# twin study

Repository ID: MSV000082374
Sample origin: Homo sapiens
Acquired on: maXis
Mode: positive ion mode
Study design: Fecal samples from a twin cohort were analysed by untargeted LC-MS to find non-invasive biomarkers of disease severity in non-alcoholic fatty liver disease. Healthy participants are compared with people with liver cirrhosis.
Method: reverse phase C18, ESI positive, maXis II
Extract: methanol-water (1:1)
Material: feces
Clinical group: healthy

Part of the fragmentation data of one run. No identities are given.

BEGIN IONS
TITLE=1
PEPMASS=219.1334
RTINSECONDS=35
86.0967 35
90.0548 46
94.0674 9
116.0348 16
132.1017 100
173.1287 67
184.0957 20
201.1223 14
202.1049 28
219.1372 62
END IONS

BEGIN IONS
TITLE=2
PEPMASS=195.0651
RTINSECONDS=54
93.0695 9
107.0444 12
112.0885 12
117.0662 8
122.1079 9
148.0219 9
150.0642 8
177.0561 13
179.0573 10
195.0650 100
END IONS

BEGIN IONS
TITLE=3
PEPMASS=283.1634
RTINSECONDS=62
131.0887 5
155.0620 4
165.0506 6
200.1737 4
203.1498 5
244.1235 5
249.1066 5
265.1548 4
281.1559 7
283.1656 100
END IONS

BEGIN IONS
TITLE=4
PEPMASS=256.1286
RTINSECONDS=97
158.1128 13
195.0996 15
203.1244 11
211.1095 17
212.1152 11
227.1696 19
228.1774 12
248.1482 12
254.1148 15
256.1296 100
END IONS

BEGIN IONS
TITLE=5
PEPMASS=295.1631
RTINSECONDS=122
97.0280 68
133.0716 84
159.1215 71
164.0513 82
177.0196 82
195.1323 71
219.0294 95
220.0314 71
263.0686 92
278.0986 100
END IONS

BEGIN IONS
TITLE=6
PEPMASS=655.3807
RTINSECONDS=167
89.0578 100
111.0475 37
133.0855 48
146.0650 22
166.0819 26
177.1103 56
200.1021 26
230.1199 24
375.2077 37
652.3362 31
END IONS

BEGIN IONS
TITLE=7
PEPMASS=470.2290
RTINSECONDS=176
166.0523 13
213.1370 10
228.1147 11
287.1361 20
299.1332 12
327.1359 10
345.1431 100
346.1499 16
467.2627 10
470.2228 12
END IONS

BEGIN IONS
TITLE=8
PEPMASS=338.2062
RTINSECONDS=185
137.0721 25
144.0772 14
150.0799 19
151.1200 18
152.0897 24
179.1174 30
207.1128 28
208.0987 15
210.1506 18
338.2075 100
END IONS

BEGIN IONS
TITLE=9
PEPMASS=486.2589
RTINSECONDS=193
140.1042 19
146.1076 16
281.1417 17
285.1221 20
302.1637 26
346.1516 15
361.1770 16
363.1431 16
483.2939 22
486.2566 100
END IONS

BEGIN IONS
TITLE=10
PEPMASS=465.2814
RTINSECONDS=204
81.0694 16
105.0722 11
117.0690 9
137.0578 9
143.0865 15
147.0863 12
279.1734 9
297.1712 8
463.2564 20
465.2782 100
END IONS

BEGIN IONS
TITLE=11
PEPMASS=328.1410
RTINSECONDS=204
113.0639 41
208.0945 49
209.0915 52
209.1080 53
238.1077 60
239.1130 50
245.1173 40
268.1222 79
298.1268 100
328.1364 45
END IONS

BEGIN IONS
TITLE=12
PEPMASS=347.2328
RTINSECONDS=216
93.0729 12
128.0675 11
130.0689 13
149.0688 13
175.0868 38
187.1456 13
244.2050 18
264.1950 13
283.0726 13
347.2358 100
END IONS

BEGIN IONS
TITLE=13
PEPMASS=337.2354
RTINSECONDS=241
120.0829 6
152.1244 9
157.1025 16
205.1160 7
229.0577 8
278.2549 9
320.2959 8
321.2906 7
335.2201 12
337.2339 100
END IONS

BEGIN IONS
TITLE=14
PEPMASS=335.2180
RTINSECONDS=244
98.0620 100
111.0816 88
131.0844 85
137.0870 73
137.1351 82
221.1064 73
224.1740 97
263.1626 97
279.2245 73
320.2889 76
END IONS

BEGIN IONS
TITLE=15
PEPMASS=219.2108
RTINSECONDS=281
95.0846 9
97.0963 11
107.0854 10
121.1026 12
135.1163 16
145.0113 10
149.1300 9
163.1474 13
203.1572 13
219.2124 100
END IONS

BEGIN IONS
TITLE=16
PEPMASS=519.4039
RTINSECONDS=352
115.0537 22
142.0234 29
146.1033 22
165.1280 29
177.1629 22
223.1728 25
251.1949 31
280.2385 24
501.3925 27
519.4083 100
END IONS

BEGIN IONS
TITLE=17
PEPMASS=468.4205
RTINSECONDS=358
162.1266 9
176.1437 7
188.1418 5
216.1734 7
258.2243 5
272.2363 7
288.2357 7
384.3223 7
424.3951 10
468.4171 100
END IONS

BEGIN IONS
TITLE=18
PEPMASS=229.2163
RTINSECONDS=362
81.0699 5
85.0973 7
89.0590 7
95.0774 5
131.0364 5
135.1013 5
139.0347 5
173.1455 5
190.1280 6
229.2165 100
END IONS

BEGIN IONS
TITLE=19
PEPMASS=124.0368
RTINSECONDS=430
123.0807 13
123.9637 6
123.9917 7
124.0373 25
124.0867 100
END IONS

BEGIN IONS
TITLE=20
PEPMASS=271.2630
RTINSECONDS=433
83.0856 9
85.1005 16
99.1065 7
103.0785 8
139.1113 11
149.1349 9
150.0551 9
157.0941 9
234.2313 9
271.2659 100
END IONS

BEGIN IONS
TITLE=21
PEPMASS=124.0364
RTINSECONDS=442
88.9930 37
120.0141 36
124.0376 100
END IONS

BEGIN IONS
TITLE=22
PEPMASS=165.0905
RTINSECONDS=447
81.0684 6
83.0479 6
119.0778 7
120.0812 14
122.0651 8
137.0929 15
138.0983 5
165.0913 100
END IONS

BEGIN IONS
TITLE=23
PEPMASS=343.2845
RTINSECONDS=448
82.0645 10
104.1097 10
124.9996 25
184.0765 100
187.0264 10
189.1319 10
194.9935 10
198.1320 10
264.2695 56
266.2900 12
END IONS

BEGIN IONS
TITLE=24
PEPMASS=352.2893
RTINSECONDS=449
86.0976 4
95.0874 4
124.9983 15
184.0735 100
185.0743 5
256.2666 9
264.2682 84
265.2717 14
343.2846 4
343.7812 5
END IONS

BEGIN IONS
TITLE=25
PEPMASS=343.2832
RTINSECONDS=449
83.0836 5
86.0965 6
125.0006 7
184.0721 95
256.2628 5
264.2678 100
265.2744 21
266.2775 8
341.1545 6
343.2858 21
END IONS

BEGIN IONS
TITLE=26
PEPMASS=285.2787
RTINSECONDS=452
85.1067 5
164.1517 4
177.1618 4
184.0724 4
187.1663 6
219.1969 5
229.2167 5
247.2447 5
283.1421 4
285.2795 100
END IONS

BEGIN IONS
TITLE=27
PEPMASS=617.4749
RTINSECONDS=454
83.0815 2
97.1038 2
199.0174 2
337.2350 4
599.4641 2
614.3893 3
614.4444 7
615.3907 10
615.4605 75
617.4769 100
END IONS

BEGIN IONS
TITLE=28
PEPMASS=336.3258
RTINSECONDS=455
80.0499 8
99.0442 12
133.1007 9
151.1494 11
209.0901 7
263.1595 11
280.2614 8
281.0922 10
317.2915 9
336.3300 100
END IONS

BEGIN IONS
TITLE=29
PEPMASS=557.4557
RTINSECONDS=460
95.0849 5
119.0855 6
145.0998 8
169.1005 7
181.0976 5
245.2294 5
521.4377 6
539.4501 7
555.4434 10
557.4603 100
END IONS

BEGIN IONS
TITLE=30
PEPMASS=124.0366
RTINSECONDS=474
108.0558 21
124.0370 100
END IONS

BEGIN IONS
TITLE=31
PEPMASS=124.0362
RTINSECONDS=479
83.0569 17
124.0384 100
END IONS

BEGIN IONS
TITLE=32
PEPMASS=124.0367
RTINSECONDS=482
106.0632 15
112.0390 9
124.0366 100
END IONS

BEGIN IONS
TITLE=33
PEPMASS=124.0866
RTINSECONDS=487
83.0615 13
124.0856 100
END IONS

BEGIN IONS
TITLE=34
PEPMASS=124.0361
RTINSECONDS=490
83.0571 100
96.0527 40
END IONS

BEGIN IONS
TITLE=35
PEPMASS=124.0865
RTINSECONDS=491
107.0660 4
124.0856 100
END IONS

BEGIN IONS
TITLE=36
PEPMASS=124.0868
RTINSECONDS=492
83.0610 4
124.0868 100
END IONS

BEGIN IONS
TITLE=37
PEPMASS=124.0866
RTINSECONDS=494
123.0805 5
124.0379 12
124.0870 100
END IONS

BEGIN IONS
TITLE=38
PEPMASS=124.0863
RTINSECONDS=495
83.0588 9
124.0872 100
END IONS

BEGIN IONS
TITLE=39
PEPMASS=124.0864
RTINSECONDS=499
83.0593 23
124.0863 100
END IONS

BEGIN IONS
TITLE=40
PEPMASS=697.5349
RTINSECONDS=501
184.0722 31
323.2560 30
326.3055 12
327.3102 8
397.2704 36
414.2953 8
552.5303 24
553.5383 30
695.4995 15
697.5365 100
END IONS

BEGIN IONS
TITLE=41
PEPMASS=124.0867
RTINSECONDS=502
123.0914 8
123.1143 7
124.0221 7
124.0375 13
124.0870 100
END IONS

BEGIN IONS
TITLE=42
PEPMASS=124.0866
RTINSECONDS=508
123.0738 4
123.0873 4
124.0369 16
124.0869 100
END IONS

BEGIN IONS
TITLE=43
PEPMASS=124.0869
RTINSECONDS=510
123.0629 4
123.0927 11
123.9616 3
124.0353 14
124.0886 100
END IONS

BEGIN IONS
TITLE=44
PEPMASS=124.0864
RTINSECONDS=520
83.0579 5
124.0866 100
END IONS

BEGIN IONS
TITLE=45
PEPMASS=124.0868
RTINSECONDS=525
84.0451 5
124.0866 100
END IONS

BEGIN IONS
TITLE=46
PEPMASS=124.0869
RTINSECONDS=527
124.0357 16
124.0547 6
124.0876 100
END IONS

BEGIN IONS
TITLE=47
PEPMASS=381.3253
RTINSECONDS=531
109.1043 12
123.1311 18
174.1132 12
185.1043 16
187.1195 26
197.1045 15
198.1158 14
200.1340 24
366.3284 18
381.3273 100
END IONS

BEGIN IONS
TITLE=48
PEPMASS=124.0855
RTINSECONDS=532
83.0616 3
124.0847 100
END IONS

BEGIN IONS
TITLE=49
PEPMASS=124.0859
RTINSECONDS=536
82.0655 4
124.0871 100
END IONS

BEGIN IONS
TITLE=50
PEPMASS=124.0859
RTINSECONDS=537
84.0483 6
124.0855 100
END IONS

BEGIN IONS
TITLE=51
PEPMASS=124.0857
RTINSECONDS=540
83.0601 5
85.0638 4
107.0607 3
124.0863 100
END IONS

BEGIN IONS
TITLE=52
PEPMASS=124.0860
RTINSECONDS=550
84.0593 4
124.0867 100
END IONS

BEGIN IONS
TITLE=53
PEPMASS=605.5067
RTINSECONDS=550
94.0708 2
238.1495 2
322.2482 2
323.2494 3
324.2539 2
363.1240 2
408.2997 2
538.2839 2
603.4896 53
605.5104 100
END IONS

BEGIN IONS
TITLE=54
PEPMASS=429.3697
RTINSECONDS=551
121.0976 14
137.0953 10
149.0923 16
165.0902 48
166.0936 9
177.0985 11
203.1043 100
219.1355 13
427.3588 16
429.3679 56
END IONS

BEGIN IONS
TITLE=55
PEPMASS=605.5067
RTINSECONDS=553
131.0830 5
165.0989 3
197.0725 3
310.3057 3
321.2332 3
323.2531 5
383.2813 3
602.5068 4
603.4902 18
605.5060 100
END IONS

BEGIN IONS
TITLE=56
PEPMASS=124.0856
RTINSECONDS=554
123.0803 11
124.0338 8
124.0851 100
124.1185 5
END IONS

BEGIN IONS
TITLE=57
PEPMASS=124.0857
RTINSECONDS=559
83.0608 4
124.0863 100
END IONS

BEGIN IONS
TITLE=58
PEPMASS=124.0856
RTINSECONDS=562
83.0563 4
124.0861 100
END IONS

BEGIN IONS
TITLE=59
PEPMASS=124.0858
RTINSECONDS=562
83.0632 11
124.0849 100
END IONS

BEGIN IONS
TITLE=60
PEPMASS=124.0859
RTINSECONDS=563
123.0907 24
123.5049 3
124.0324 10
124.0863 100
END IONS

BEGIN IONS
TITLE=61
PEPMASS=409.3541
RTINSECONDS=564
146.0954 3
185.1055 5
186.1119 13
187.1211 32
188.1264 3
199.1181 9
200.1293 7
213.1368 9
394.3339 4
409.3535 100
END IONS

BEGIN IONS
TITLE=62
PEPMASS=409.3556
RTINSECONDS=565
185.1064 2
186.1141 5
187.1209 14
188.1237 2
199.1212 5
213.1405 4
235.1290 2
237.1114 2
344.8232 1
409.3564 100
END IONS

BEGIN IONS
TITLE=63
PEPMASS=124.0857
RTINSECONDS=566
107.0604 4
124.0863 100
END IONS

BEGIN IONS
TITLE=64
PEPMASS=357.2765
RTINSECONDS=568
83.0834 5
105.0633 5
133.0976 5
215.1806 7
217.1932 5
221.1537 7
229.1922 6
243.2050 5
275.2017 7
357.2749 100
END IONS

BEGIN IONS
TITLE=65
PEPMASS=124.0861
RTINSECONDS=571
95.0855 11
124.0852 100
END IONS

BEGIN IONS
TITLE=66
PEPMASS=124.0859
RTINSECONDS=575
83.0606 5
124.0857 100
END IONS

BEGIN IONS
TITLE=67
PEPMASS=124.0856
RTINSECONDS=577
84.0347 11
124.0847 100
END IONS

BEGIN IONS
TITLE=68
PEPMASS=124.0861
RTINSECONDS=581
123.0721 6
123.0907 7
124.0399 10
124.0858 100
END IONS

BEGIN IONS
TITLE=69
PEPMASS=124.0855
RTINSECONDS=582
123.0771 21
123.9643 7
124.0353 25
124.0861 100
END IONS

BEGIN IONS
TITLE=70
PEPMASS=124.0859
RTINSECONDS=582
83.0592 12
124.0860 100
END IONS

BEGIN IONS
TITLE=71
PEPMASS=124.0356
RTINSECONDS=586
95.0470 62
124.0390 100
END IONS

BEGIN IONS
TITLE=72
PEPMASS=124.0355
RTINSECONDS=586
107.0585 51
124.0344 100
END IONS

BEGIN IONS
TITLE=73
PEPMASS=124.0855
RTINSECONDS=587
123.0780 10
123.9629 12
124.0354 13
124.0861 100
124.1453 5
END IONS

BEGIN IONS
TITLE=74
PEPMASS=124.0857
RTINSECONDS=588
83.0583 20
124.0859 100
END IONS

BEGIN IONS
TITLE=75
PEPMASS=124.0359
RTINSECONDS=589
123.0809 4
123.9665 4
124.0340 11
124.0862 100
END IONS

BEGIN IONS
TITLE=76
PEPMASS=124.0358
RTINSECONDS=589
123.0906 20
124.0333 35
124.0856 100
END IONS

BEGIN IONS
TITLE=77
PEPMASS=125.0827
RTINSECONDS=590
124.0305 10
124.0448 14
124.0839 100
125.0414 8
125.0775 24
END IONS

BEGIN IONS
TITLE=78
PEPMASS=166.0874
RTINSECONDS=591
120.0801 100
121.0804 12
124.0864 18
166.0845 18
END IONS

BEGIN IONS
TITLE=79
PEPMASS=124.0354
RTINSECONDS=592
123.0940 7
124.0350 30
124.0560 6
124.0853 100
END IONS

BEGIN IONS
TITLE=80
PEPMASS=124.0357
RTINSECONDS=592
123.0771 16
124.0357 13
124.0874 100
END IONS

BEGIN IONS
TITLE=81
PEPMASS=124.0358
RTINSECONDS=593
123.0764 5
123.0959 7
124.0355 24
124.0858 100
END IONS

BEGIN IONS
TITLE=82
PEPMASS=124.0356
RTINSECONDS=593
83.0470 90
83.0675 100
END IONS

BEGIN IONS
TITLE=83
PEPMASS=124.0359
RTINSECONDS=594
83.0611 100
END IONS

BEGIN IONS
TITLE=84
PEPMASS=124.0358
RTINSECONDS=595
82.0637 31
84.0613 20
124.0341 100
END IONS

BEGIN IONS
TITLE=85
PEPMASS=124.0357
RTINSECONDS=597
84.0413 25
84.0809 32
107.0574 28
124.0373 100
END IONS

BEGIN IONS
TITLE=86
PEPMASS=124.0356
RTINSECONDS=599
83.0609 21
122.0838 26
124.0374 100
END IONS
